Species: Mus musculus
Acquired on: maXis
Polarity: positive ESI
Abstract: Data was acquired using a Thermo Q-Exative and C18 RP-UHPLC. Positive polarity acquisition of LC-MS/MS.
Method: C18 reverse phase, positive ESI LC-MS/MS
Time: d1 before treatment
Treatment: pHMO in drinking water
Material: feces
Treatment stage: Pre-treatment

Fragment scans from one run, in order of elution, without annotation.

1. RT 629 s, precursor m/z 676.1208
172.1048 (607), 197.1097 (397), 402.2507 (422), 409.2527 (505), 424.2642 (521), 433.2610 (424), 447.2805 (999), 453.2754 (435), 454.2873 (404), 482.3056 (598), 483.7920 (354), 511.3166 (690), 511.8181 (377), 525.3409 (359), 535.3254 (618), 593.3624 (449), 628.7361 (440), 629.0706 (636), 629.4229 (571), 629.7459 (399), 651.4155 (352)

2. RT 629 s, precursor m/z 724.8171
117.0876 (559), 233.1682 (298), 389.2408 (330), 410.2444 (330), 417.2557 (276), 419.2534 (269), 438.2761 (448), 447.2776 (568), 449.2611 (368), 468.2831 (309), 468.7827 (281), 489.3109 (383), 497.3021 (486), 505.3206 (273), 506.3245 (310), 554.3416 (286), 555.3434 (430), 555.8423 (265), 563.3635 (348), 621.3994 (325), 677.4329 (848), 677.7722 (999), 678.1019 (667), 679.4380 (404), 681.4210 (297), 721.1287 (490), 721.4634 (379), 721.7902 (640)

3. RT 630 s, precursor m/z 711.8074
117.0889 (9), 157.1216 (11), 175.1329 (8), 215.1425 (8), 361.2218 (10), 389.2470 (15), 405.2444 (9), 431.2770 (10), 446.2798 (12), 447.2873 (18), 460.2947 (13), 463.2820 (7), 482.3003 (8), 504.3188 (11), 505.3334 (9), 562.3624 (7), 563.3677 (9), 569.3796 (7), 579.3718 (8), 662.7732 (22), 663.1115 (24), 663.4487 (19), 663.7787 (15), 664.1151 (8), 679.4474 (11), 695.4470 (8), 709.7352 (10), 711.8077 (999)

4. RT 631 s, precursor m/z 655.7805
115.0728 (412), 186.1263 (363), 351.2262 (373), 373.2339 (363), 373.7383 (387), 375.2315 (529), 380.2385 (999), 389.2451 (688), 402.2548 (641), 409.2619 (628), 409.7646 (540), 431.2771 (756), 431.7725 (500), 433.2736 (684), 438.2817 (981), 438.7827 (389), 447.2916 (535), 448.2964 (367), 460.2967 (701), 467.3014 (488), 489.3166 (387), 491.3131 (482), 496.3254 (567), 505.3340 (513), 518.3363 (684), 518.8363 (443), 583.3797 (397), 641.4189 (441)

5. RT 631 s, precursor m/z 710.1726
115.0765 (194), 331.2128 (210), 380.2493 (230), 389.2560 (236), 405.2516 (312), 409.2700 (272), 424.2793 (245), 431.2862 (265), 438.2921 (360), 446.2903 (269), 447.2978 (381), 466.3098 (185), 467.3133 (280), 475.3082 (213), 496.3320 (277), 504.8309 (188), 505.3394 (215), 533.3508 (209), 554.3779 (190), 621.4229 (221), 662.7904 (999), 663.1273 (867), 663.4581 (661), 663.7942 (305), 679.4698 (278), 695.4670 (193), 707.1608 (331), 707.4808 (209)

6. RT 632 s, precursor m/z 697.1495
117.0938 (16), 158.9660 (14), 175.1364 (16), 186.1241 (14), 313.2068 (16), 313.7080 (13), 361.2241 (23), 389.2587 (19), 409.2728 (29), 419.2729 (13), 424.7717 (14), 431.7923 (14), 438.7903 (20), 447.2986 (18), 467.3181 (13), 477.3093 (25), 563.3826 (16), 612.4243 (14), 648.1205 (17), 648.4464 (33), 648.7850 (46), 649.1152 (13), 651.4354 (14), 656.9440 (15), 677.4662 (14), 678.7045 (13), 692.2217 (15), 697.1478 (999)

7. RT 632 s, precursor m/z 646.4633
117.0924 (311), 175.1357 (336), 233.1781 (253), 313.2022 (397), 342.2229 (348), 351.2320 (282), 371.2446 (350), 380.2495 (535), 389.2538 (711), 400.2682 (278), 409.2730 (617), 409.7772 (349), 429.2841 (306), 438.2950 (607), 438.7960 (314), 447.2987 (999), 467.3143 (822), 496.3379 (388), 496.8368 (382), 505.3410 (807), 525.3539 (300), 563.3837 (651), 621.4243 (491), 643.7802 (295)

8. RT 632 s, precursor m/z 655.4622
175.1337 (381), 233.1779 (522), 331.2132 (441), 343.2065 (412), 351.2275 (736), 371.2447 (661), 373.2417 (594), 373.7528 (402), 375.2418 (822), 380.2516 (925), 389.2570 (922), 402.2662 (752), 409.2715 (757), 431.2787 (692), 433.2830 (870), 438.2930 (657), 447.3014 (584), 460.3075 (683), 460.8065 (529), 467.3130 (431), 489.3240 (999), 505.3432 (500), 525.3575 (671), 547.3754 (812), 549.3672 (584), 563.3834 (395), 576.3865 (388), 653.7781 (460)

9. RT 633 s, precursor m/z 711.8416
117.0950 (8), 380.2591 (7), 388.2574 (8), 389.2669 (13), 409.2776 (8), 417.2796 (9), 433.2896 (7), 438.2999 (10), 446.3050 (10), 447.3098 (13), 463.3042 (6), 467.3270 (6), 467.8257 (7), 475.3238 (12), 504.3438 (6), 505.3523 (11), 525.3677 (6), 533.3698 (8), 563.3942 (11), 621.4432 (9), 637.4444 (7), 662.8098 (9), 663.1354 (16), 663.4782 (9), 663.8106 (9), 679.4828 (8), 695.4810 (8), 711.8431 (999)

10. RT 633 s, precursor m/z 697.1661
108.0904 (8), 117.0973 (15), 186.1309 (11), 313.2076 (8), 331.2180 (12), 343.2229 (8), 375.2467 (12), 380.2546 (9), 380.7573 (10), 389.2649 (14), 419.2812 (12), 424.2875 (9), 438.8095 (10), 453.3093 (10), 460.3223 (9), 518.3565 (10), 540.3806 (8), 563.4016 (8), 568.8931 (8), 648.1321 (16), 648.4672 (32), 648.7995 (37), 649.1345 (10), 652.4594 (8), 677.4865 (11), 679.4854 (14), 680.4788 (8), 697.1652 (999)

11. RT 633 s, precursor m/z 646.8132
117.0959 (419), 186.1309 (206), 313.2097 (358), 331.2207 (208), 351.2357 (253), 371.2521 (210), 380.2625 (328), 380.7603 (245), 389.2654 (566), 409.2828 (345), 409.7830 (444), 438.3019 (427), 438.8053 (328), 447.3080 (999), 448.3117 (251), 467.3262 (406), 467.8284 (306), 496.8514 (222), 505.3536 (620), 525.8690 (280), 563.3992 (518), 621.4473 (469), 622.4449 (220)

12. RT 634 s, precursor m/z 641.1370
117.0952 (400), 157.1117 (263), 175.1388 (263), 186.1325 (245), 233.1837 (273), 313.2092 (435), 351.2370 (432), 351.7388 (390), 380.2603 (596), 380.7628 (360), 389.2658 (683), 390.2679 (218), 409.2790 (657), 409.7827 (551), 410.2856 (228), 429.3026 (312), 438.3052 (999), 438.8074 (462), 447.3104 (739), 448.3121 (243), 467.3262 (831), 467.8263 (260), 496.3468 (601), 503.3459 (308), 505.3542 (472), 525.3712 (288), 525.8746 (438), 563.3931 (294)

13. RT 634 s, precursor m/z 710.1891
117.0953 (465), 175.1380 (380), 330.2150 (428), 359.2354 (406), 380.2625 (586), 388.2569 (415), 405.2626 (431), 409.2819 (439), 409.7805 (406), 417.2773 (476), 417.7842 (371), 419.2813 (446), 438.3024 (753), 446.3008 (419), 447.3094 (412), 463.3047 (610), 467.3268 (413), 504.8479 (424), 505.3510 (720), 562.3919 (415), 563.3914 (446), 621.4411 (672), 662.8045 (999), 663.1426 (879), 663.4728 (639), 695.4856 (468), 706.4968 (453), 706.8299 (417)

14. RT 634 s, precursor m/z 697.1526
117.0923 (8), 299.1935 (6), 380.2516 (7), 389.2616 (11), 402.7714 (7), 409.2746 (8), 409.7754 (10), 419.2679 (10), 424.2805 (11), 438.2963 (8), 447.2997 (12), 453.3022 (11), 453.8073 (8), 467.3139 (8), 477.3158 (10), 482.3241 (10), 505.3447 (9), 511.3431 (9), 511.8434 (7), 563.3834 (10), 621.4297 (10), 648.1124 (8), 648.4537 (24), 648.7886 (16), 649.1186 (11), 649.4573 (7), 679.4750 (9), 697.1519 (999)

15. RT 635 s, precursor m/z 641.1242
117.0928 (566), 157.1072 (256), 175.1370 (461), 186.1270 (299), 313.2029 (617), 331.2153 (365), 351.2338 (661), 371.2462 (557), 380.2515 (526), 380.7551 (556), 389.2580 (850), 409.2739 (998), 409.7761 (443), 438.2953 (944), 438.7955 (445), 445.2871 (253), 447.3015 (938), 448.3040 (460), 467.3157 (999), 467.8233 (551), 496.3359 (702), 496.8403 (443), 505.3462 (541), 525.3589 (378), 525.8578 (266), 554.3817 (328), 563.3856 (253), 621.4296 (436)

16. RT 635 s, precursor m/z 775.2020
151.0847 (24), 157.1286 (14), 342.2242 (13), 345.2133 (13), 373.2387 (14), 447.2981 (18), 449.2792 (18), 467.3167 (23), 475.3239 (16), 482.3239 (22), 505.3385 (16), 519.3521 (13), 540.3373 (14), 548.3613 (13), 648.4433 (21), 682.8134 (13), 696.8225 (17), 697.1503 (21), 709.4764 (13), 711.4868 (17), 711.8253 (14), 712.1588 (17), 726.1675 (33), 726.4921 (43), 726.8362 (33), 727.1802 (15), 727.5060 (17), 775.2030 (999)

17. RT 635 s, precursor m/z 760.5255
100.0926 (15), 342.2300 (16), 359.2212 (20), 371.2457 (17), 374.2290 (15), 403.2547 (20), 410.2608 (19), 419.2744 (16), 432.2823 (15), 438.2993 (16), 446.2925 (20), 446.7953 (15), 475.8157 (23), 496.3315 (16), 637.4271 (15), 648.1192 (32), 648.4547 (34), 649.4533 (17), 696.8121 (24), 709.4822 (20), 711.4907 (90), 711.8248 (89), 712.1630 (71), 712.4995 (50), 726.2308 (18), 726.4951 (23), 758.7441 (16), 760.5275 (999)

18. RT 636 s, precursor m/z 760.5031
99.0808 (15), 115.0729 (14), 371.2437 (13), 388.2415 (17), 389.2437 (16), 403.2394 (13), 417.2599 (18), 439.2709 (14), 475.7989 (12), 477.3027 (13), 482.8122 (14), 489.3203 (18), 504.8223 (12), 511.3286 (12), 545.3535 (14), 593.3738 (18), 637.3989 (14), 648.4283 (25), 696.7950 (15), 697.4718 (16), 711.4702 (48), 711.8031 (77), 712.1356 (41), 712.4877 (24), 712.8008 (17), 713.1312 (16), 723.4692 (12), 760.5038 (999)

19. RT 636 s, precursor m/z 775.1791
147.1043 (15), 175.1310 (24), 177.1132 (18), 315.1872 (14), 322.1996 (15), 338.2047 (14), 380.2359 (14), 447.2780 (15), 454.2834 (20), 463.2841 (14), 467.3062 (20), 512.3224 (18), 525.3362 (14), 555.3557 (14), 599.3853 (19), 653.4080 (17), 679.4614 (14), 682.1051 (14), 696.7834 (22), 697.1271 (27), 711.4716 (14), 711.8098 (16), 726.4808 (18), 726.8090 (32), 731.1434 (16), 737.4855 (20), 771.8376 (18), 775.1790 (999)

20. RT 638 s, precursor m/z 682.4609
117.0902 (12), 157.1250 (10), 175.1331 (14), 197.1120 (11), 313.2001 (11), 331.2085 (11), 332.2093 (11), 344.2116 (13), 373.2330 (11), 375.2282 (14), 389.2460 (35), 402.2526 (13), 431.2758 (18), 433.2727 (15), 438.2895 (10), 447.2942 (19), 460.3016 (18), 467.3028 (14), 489.3167 (11), 491.3112 (15), 518.3452 (14), 549.3558 (11), 621.4152 (18), 645.4136 (12), 679.4619 (15), 680.5178 (10), 682.4613 (999)

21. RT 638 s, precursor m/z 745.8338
117.0925 (20), 177.1163 (21), 231.1148 (15), 328.2027 (21), 337.2057 (18), 347.2120 (17), 387.2375 (20), 417.2509 (21), 424.2682 (20), 424.7704 (15), 433.2743 (15), 482.3129 (22), 489.8186 (15), 672.4400 (15), 682.1210 (16), 696.8024 (70), 697.1368 (86), 697.4680 (144), 697.8041 (56), 698.1386 (34), 699.4483 (17), 704.2047 (15), 715.2131 (19), 726.1512 (22), 726.4747 (19), 737.5016 (17), 737.7125 (15), 745.8334 (999)

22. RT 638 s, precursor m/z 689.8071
117.0904 (447), 175.1349 (330), 186.1214 (325), 313.1943 (434), 351.2247 (357), 366.2332 (379), 366.7237 (325), 373.2389 (346), 380.2491 (445), 380.7443 (316), 389.2487 (714), 395.2531 (647), 409.2645 (506), 419.2603 (500), 424.2731 (497), 438.2830 (409), 438.7853 (371), 447.2888 (323), 453.2961 (615), 467.3051 (459), 477.2976 (326), 482.3116 (646), 483.3020 (364), 496.3204 (370), 511.3354 (379), 540.3539 (490), 648.0996 (999), 648.4351 (398)

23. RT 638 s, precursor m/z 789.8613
117.0902 (100), 209.8041 (49), 313.2022 (49), 360.2417 (46), 389.2437 (44), 447.2916 (58), 467.2996 (68), 467.7903 (46), 563.3693 (44), 581.3353 (46), 621.4097 (75), 696.7898 (224), 697.1293 (169), 697.4650 (99), 698.4831 (59), 711.8206 (101), 712.1487 (60), 745.4947 (362), 745.8345 (188), 746.1677 (236), 746.5015 (91), 746.8199 (105), 760.1649 (45), 760.4904 (69), 766.5038 (42), 771.5450 (47), 774.8370 (49), 789.8605 (999)

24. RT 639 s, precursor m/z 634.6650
79.0622 (77), 90.9770 (84), 101.1122 (87), 115.0743 (137), 137.1120 (107), 158.9628 (75), 162.9946 (72), 175.1307 (99), 261.1188 (73), 315.1931 (90), 338.1891 (74), 361.2196 (83), 368.8767 (74), 371.2396 (85), 403.2646 (74), 431.3009 (80), 447.2912 (73), 453.2851 (166), 488.3265 (99), 563.3801 (109), 579.8217 (72), 582.8796 (74), 621.4214 (153), 630.2692 (89), 630.6485 (73), 632.7405 (117), 632.9220 (73), 634.6691 (999)

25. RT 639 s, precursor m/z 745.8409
133.0897 (14), 194.1208 (9), 361.2267 (10), 395.2480 (19), 409.2664 (15), 410.2602 (10), 431.2784 (12), 438.2806 (12), 439.2796 (14), 447.2953 (10), 468.2982 (10), 475.3131 (21), 475.8150 (12), 497.3214 (20), 511.3536 (14), 518.3400 (10), 556.3831 (10), 621.4206 (10), 665.4415 (10), 682.1376 (14), 696.8103 (41), 697.1422 (45), 697.4765 (60), 697.8112 (20), 698.1380 (10), 704.4506 (15), 745.8411 (999)

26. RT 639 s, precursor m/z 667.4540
108.0860 (41), 157.1244 (21), 158.9636 (19), 331.2104 (28), 371.2476 (19), 380.7563 (23), 409.2715 (59), 438.2896 (20), 447.2919 (42), 466.8032 (22), 496.3362 (21), 505.3354 (47), 506.3402 (25), 525.8638 (21), 554.3639 (20), 561.3532 (20), 621.4116 (38), 622.4181 (35), 634.6680 (33), 641.9317 (18), 648.1028 (79), 648.4434 (62), 648.7736 (59), 649.1254 (18), 664.1182 (24), 667.4561 (999)

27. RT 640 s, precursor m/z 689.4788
175.1345 (414), 255.1590 (362), 361.2193 (772), 366.2339 (571), 380.2466 (407), 395.2522 (703), 409.2652 (386), 419.2640 (658), 424.2684 (367), 424.7759 (660), 433.2787 (374), 438.2855 (547), 447.2935 (355), 453.2914 (592), 460.3078 (355), 460.8080 (355), 496.3311 (386), 496.8342 (362), 535.3615 (376), 540.3634 (412), 540.8577 (395), 598.9027 (350), 648.1082 (573), 648.4441 (476), 667.1080 (360), 667.4583 (490), 667.7888 (999), 668.1351 (381)

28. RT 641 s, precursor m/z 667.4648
90.9790 (16), 117.0927 (14), 157.1056 (13), 158.9665 (14), 175.1353 (16), 186.1240 (18), 233.1785 (13), 313.2067 (20), 331.2164 (15), 380.2553 (22), 389.2563 (19), 390.2571 (15), 409.2747 (29), 437.2875 (13), 438.2920 (23), 447.2987 (50), 467.3170 (26), 496.3369 (18), 525.3522 (18), 563.3885 (21), 621.4311 (18), 622.4338 (13), 648.1122 (26), 648.4528 (22), 648.7814 (25), 667.4645 (999)

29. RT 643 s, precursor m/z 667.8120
117.0951 (10), 186.1317 (10), 331.2156 (7), 351.2357 (7), 371.2512 (8), 380.2573 (13), 389.2652 (13), 409.2836 (16), 409.7796 (12), 438.3028 (17), 439.3056 (10), 447.3069 (14), 467.3224 (17), 468.3284 (7), 496.3425 (13), 505.3539 (10), 563.3964 (11), 621.4388 (10), 622.4440 (7), 648.1237 (7), 648.4642 (15), 667.8117 (999)

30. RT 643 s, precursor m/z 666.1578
117.0959 (403), 186.1310 (417), 255.1675 (335), 331.2206 (319), 351.2348 (392), 380.2598 (427), 380.7562 (522), 389.2633 (999), 409.2796 (746), 409.7783 (366), 429.2948 (307), 438.3010 (775), 438.8050 (436), 447.3091 (827), 448.3081 (406), 467.3206 (762), 467.8279 (383), 496.3464 (748), 496.8409 (439), 505.3533 (617), 525.3663 (446), 554.3914 (369), 563.3958 (639), 621.4392 (681)

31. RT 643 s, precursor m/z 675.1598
117.0947 (946), 159.1070 (427), 175.1373 (634), 313.2114 (539), 331.2176 (414), 371.2512 (429), 373.2498 (411), 375.2478 (775), 380.2628 (649), 389.2646 (911), 402.2710 (698), 409.2774 (999), 431.2935 (517), 433.2929 (568), 434.2975 (537), 438.3034 (737), 447.3079 (726), 460.3135 (997), 460.8269 (519), 467.3242 (620), 489.3334 (929), 489.8408 (422), 491.3370 (422), 496.3494 (581), 505.3492 (524), 518.3567 (480), 525.8743 (425), 665.4742 (473)

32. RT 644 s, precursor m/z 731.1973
87.0474 (9), 186.1352 (7), 197.1237 (8), 330.2244 (8), 388.2601 (7), 388.7595 (7), 395.2707 (9), 405.2643 (7), 409.2852 (10), 417.2841 (12), 429.3040 (8), 438.3123 (13), 467.3318 (10), 475.3310 (13), 503.3362 (8), 505.3543 (15), 522.3608 (9), 533.3761 (9), 563.4017 (8), 637.4495 (8), 667.4756 (8), 667.8156 (7), 682.1595 (19), 682.4941 (30), 682.8312 (19), 683.1662 (11), 683.5023 (15), 731.1981 (999)

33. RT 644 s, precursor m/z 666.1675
175.1405 (254), 186.1344 (268), 351.2424 (297), 371.2569 (310), 380.2623 (447), 389.2709 (475), 409.2846 (454), 409.7872 (372), 438.3063 (493), 438.8093 (388), 447.3121 (999), 467.3328 (639), 467.8349 (370), 495.3412 (274), 496.3554 (296), 505.3592 (585), 525.3788 (274), 525.8768 (245), 554.3924 (264), 563.4036 (544), 564.4071 (230), 612.9449 (256), 621.4507 (689), 663.1468 (310)

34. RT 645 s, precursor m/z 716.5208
172.1176 (19), 175.1422 (15), 215.1641 (12), 233.1904 (17), 343.2370 (20), 379.2505 (12), 380.2586 (13), 395.2716 (12), 419.2823 (28), 438.3042 (16), 438.8115 (17), 447.3148 (22), 482.3354 (24), 621.4464 (14), 667.4882 (52), 667.8134 (51), 668.1537 (117), 668.4896 (27), 669.1658 (14), 682.2294 (13), 682.4703 (13), 682.7443 (13), 687.1785 (13), 696.8378 (22), 697.1682 (25), 697.5130 (13), 710.5934 (13), 716.5204 (999)

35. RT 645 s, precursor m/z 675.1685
117.0970 (686), 351.2412 (514), 373.2535 (423), 375.2496 (573), 376.2650 (463), 380.2679 (562), 380.7660 (501), 389.2705 (935), 402.2750 (924), 402.7798 (870), 422.2922 (482), 431.3024 (822), 433.2961 (555), 438.3129 (999), 438.8119 (461), 447.3180 (715), 460.3269 (753), 467.3309 (779), 467.8307 (437), 489.3441 (833), 489.8490 (429), 496.3482 (544), 496.8510 (437), 518.8655 (442), 548.3914 (555), 549.3986 (555), 672.2422 (498), 673.1429 (488)

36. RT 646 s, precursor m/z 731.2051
99.0863 (11), 380.2633 (14), 388.2672 (9), 388.7756 (9), 389.2753 (9), 405.2725 (9), 409.2881 (13), 417.2884 (11), 446.3109 (17), 446.8081 (11), 460.3326 (9), 463.3163 (10), 467.3310 (10), 475.3346 (9), 482.3386 (8), 504.8569 (10), 511.3619 (9), 621.4512 (9), 637.4507 (10), 667.4955 (10), 667.8282 (10), 679.5019 (11), 682.1664 (17), 682.5029 (15), 682.8397 (12), 683.1737 (12), 723.5289 (8), 731.2056 (999)

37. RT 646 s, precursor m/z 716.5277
99.0883 (11), 313.2159 (12), 366.2438 (11), 374.2489 (12), 380.2668 (11), 395.2724 (13), 419.2861 (17), 438.3108 (10), 467.3327 (17), 496.3522 (13), 505.3648 (23), 511.3693 (13), 535.3774 (13), 563.4070 (10), 569.9172 (13), 593.4223 (13), 621.4568 (11), 667.4913 (42), 667.8299 (67), 668.1596 (50), 668.4962 (24), 668.8173 (21), 669.1614 (13), 696.8395 (10), 709.5303 (11), 716.5283 (999)

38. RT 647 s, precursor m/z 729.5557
117.0993 (315), 321.2142 (241), 331.2354 (235), 359.2415 (246), 371.2654 (227), 380.2669 (257), 389.2758 (349), 405.2746 (229), 409.2966 (285), 409.7918 (260), 417.2918 (500), 446.3097 (400), 447.3219 (590), 453.3194 (228), 463.3158 (296), 467.3437 (277), 475.3335 (519), 475.8349 (335), 505.3611 (357), 562.4049 (268), 563.4150 (240), 583.4240 (292), 679.5023 (311), 682.1732 (842), 682.5070 (999), 682.8455 (422), 683.1782 (379), 725.8649 (277)

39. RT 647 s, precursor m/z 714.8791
175.1440 (116), 371.2574 (98), 389.2744 (134), 395.2805 (111), 409.2919 (105), 419.2875 (130), 424.2979 (138), 438.3178 (117), 447.3187 (135), 453.8229 (94), 482.3455 (108), 489.8489 (120), 496.3576 (143), 505.3693 (119), 525.3890 (113), 540.3922 (99), 569.4083 (94), 621.4581 (104), 667.4968 (999), 667.8315 (953), 668.1653 (685), 668.4982 (248), 668.8329 (133), 679.5074 (98), 709.5177 (123), 711.5188 (192), 711.8635 (158)

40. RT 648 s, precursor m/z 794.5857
117.0998 (37), 363.2261 (28), 380.2711 (27), 417.2975 (35), 417.7897 (25), 431.3121 (36), 432.2810 (26), 447.3217 (30), 541.3693 (34), 667.4935 (65), 667.8405 (31), 668.1620 (27), 668.4903 (44), 671.0028 (28), 682.1732 (25), 713.0290 (25), 716.1859 (54), 716.8536 (32), 730.8732 (57), 731.2072 (112), 745.5480 (46), 745.8867 (49), 746.2139 (87), 746.5517 (70), 746.5910 (47), 746.8884 (29), 789.7147 (29), 794.5875 (999)

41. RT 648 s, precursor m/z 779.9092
165.1117 (35), 424.7992 (31), 438.3242 (30), 475.3400 (35), 477.3174 (31), 490.3404 (33), 526.3701 (32), 540.3820 (31), 591.9363 (31), 649.9796 (38), 667.4987 (77), 667.8270 (76), 668.5134 (45), 716.2008 (38), 716.5358 (41), 716.8649 (29), 723.5310 (41), 725.5317 (38), 726.5228 (34), 730.8749 (147), 731.2083 (173), 731.5404 (152), 731.8730 (89), 732.2250 (78), 752.2640 (29), 760.5746 (29), 761.2438 (31), 779.9097 (999)

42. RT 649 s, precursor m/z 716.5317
117.0995 (8), 337.2299 (7), 361.2450 (10), 366.2518 (10), 380.2702 (11), 389.2747 (9), 395.2737 (7), 409.2942 (10), 419.2879 (12), 424.2997 (9), 438.3146 (11), 447.3215 (11), 453.3232 (10), 453.8274 (10), 467.8403 (8), 482.3440 (12), 505.3624 (9), 511.3654 (10), 511.8644 (10), 535.3800 (7), 547.3970 (8), 627.4610 (7), 667.4938 (17), 667.8293 (19), 668.1623 (23), 668.5004 (11), 709.5164 (8), 716.5330 (999)

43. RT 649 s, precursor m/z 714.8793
117.0977 (128), 361.2415 (135), 380.2670 (118), 389.2755 (123), 395.2787 (128), 409.2945 (155), 419.2896 (199), 438.3138 (235), 447.3218 (119), 453.3207 (157), 453.8232 (143), 477.3335 (135), 482.3475 (153), 482.8420 (114), 489.3541 (141), 496.3561 (129), 525.3848 (145), 540.3931 (129), 540.8867 (120), 621.4556 (149), 667.4948 (814), 667.8280 (999), 668.1657 (429), 668.4973 (258), 668.8330 (121), 679.4948 (162), 709.5065 (172), 711.8575 (150)

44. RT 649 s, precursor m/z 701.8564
117.0962 (52), 158.9736 (21), 179.1274 (27), 186.1350 (32), 244.1819 (22), 313.2154 (24), 373.2618 (19), 389.2718 (22), 402.2821 (22), 409.2875 (24), 431.2921 (33), 437.8116 (23), 460.3324 (22), 460.8298 (28), 467.3347 (21), 467.8337 (17), 525.3924 (29), 549.4069 (19), 660.2334 (31), 660.7311 (18), 679.4979 (22), 682.1732 (49), 682.4990 (21), 682.8445 (42), 683.2053 (20), 695.5964 (18), 700.1954 (24), 701.8539 (999)

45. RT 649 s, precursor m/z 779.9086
117.0984 (20), 133.0958 (21), 175.1409 (20), 345.2248 (22), 402.2799 (28), 458.3207 (21), 467.3351 (23), 489.3573 (26), 490.3455 (22), 519.3674 (20), 548.3948 (19), 563.4085 (19), 591.4215 (20), 667.5014 (39), 667.8301 (74), 668.5034 (22), 682.5086 (21), 687.1828 (22), 702.1865 (20), 716.1900 (42), 730.8705 (52), 731.2020 (94), 731.5464 (84), 731.8699 (21), 732.2059 (27), 736.5225 (23), 777.2211 (20), 779.9086 (999)

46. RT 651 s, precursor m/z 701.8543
157.1342 (25), 158.9712 (18), 175.1436 (15), 226.9656 (12), 313.2138 (34), 331.2296 (15), 351.7451 (13), 371.2509 (14), 373.2689 (15), 389.2737 (24), 402.2806 (15), 409.3071 (18), 431.3082 (12), 447.3233 (23), 448.3237 (18), 460.3260 (20), 491.3544 (12), 506.3705 (14), 525.8804 (13), 576.4169 (13), 612.4558 (15), 622.4471 (12), 670.9802 (16), 679.5098 (12), 682.1727 (24), 682.2485 (14), 696.4861 (15), 701.8553 (999)

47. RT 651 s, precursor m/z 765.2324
175.1453 (23), 255.1768 (24), 313.2279 (29), 395.2819 (26), 410.2867 (25), 424.3000 (30), 447.3300 (23), 452.8000 (28), 453.3398 (27), 467.8260 (22), 475.3507 (26), 511.3670 (26), 511.8655 (40), 667.1650 (20), 667.4980 (21), 668.1630 (25), 701.8474 (26), 711.3031 (21), 716.1945 (145), 716.5311 (157), 716.8645 (166), 717.1976 (95), 717.5392 (100), 717.8690 (26), 723.5358 (21), 738.5509 (21), 745.8820 (27), 765.2316 (999)

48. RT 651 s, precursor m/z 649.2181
117.0968 (68), 143.1017 (46), 144.0856 (99), 197.1250 (59), 289.1902 (46), 319.1900 (50), 327.2462 (54), 330.2199 (49), 343.2414 (54), 395.2675 (83), 410.2779 (46), 422.2780 (57), 424.3005 (45), 454.9855 (56), 482.3473 (81), 489.3369 (72), 505.3629 (51), 511.3547 (52), 547.4034 (44), 590.4257 (45), 621.4555 (50), 639.4681 (45), 646.4986 (84), 647.4739 (163), 647.6693 (57), 649.2203 (999)

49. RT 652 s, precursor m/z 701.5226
115.0812 (13), 117.0977 (15), 186.1382 (11), 313.2163 (12), 375.2560 (12), 380.2737 (12), 389.2767 (16), 402.2854 (14), 409.2914 (15), 409.7947 (11), 431.3091 (21), 438.3163 (16), 447.3228 (22), 460.3313 (17), 460.8319 (11), 467.3388 (14), 467.8388 (10), 491.3470 (12), 496.3575 (11), 505.3700 (14), 518.3782 (13), 525.3850 (13), 554.4150 (12), 621.4593 (12), 665.4873 (11), 679.5039 (20), 682.4944 (10), 701.5233 (999)

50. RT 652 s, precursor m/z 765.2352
99.0879 (27), 191.1408 (18), 285.1878 (15), 350.2366 (15), 351.2493 (17), 431.3030 (23), 438.3132 (19), 446.8271 (17), 447.3272 (20), 477.3288 (15), 511.3604 (24), 533.3964 (18), 547.9093 (16), 613.4418 (15), 620.4484 (18), 621.4625 (18), 668.1690 (15), 716.1998 (93), 716.5303 (101), 716.8738 (110), 716.9972 (16), 717.1990 (51), 717.5432 (25), 729.8013 (18), 745.5402 (15), 745.8906 (16), 762.5617 (16), 765.2347 (999)

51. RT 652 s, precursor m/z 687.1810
117.0982 (43), 137.1149 (40), 351.2437 (60), 371.2678 (57), 380.2709 (32), 380.7739 (32), 409.2897 (67), 410.3019 (32), 438.3155 (61), 438.8145 (30), 447.3204 (30), 467.3394 (29), 496.3643 (33), 496.8652 (27), 506.3625 (27), 524.3698 (27), 525.3758 (49), 563.4128 (30), 648.3691 (32), 667.4944 (254), 667.8340 (141), 668.1644 (101), 668.5074 (76), 679.5025 (55), 682.4637 (39), 685.4980 (39), 685.6711 (31), 687.1799 (999)
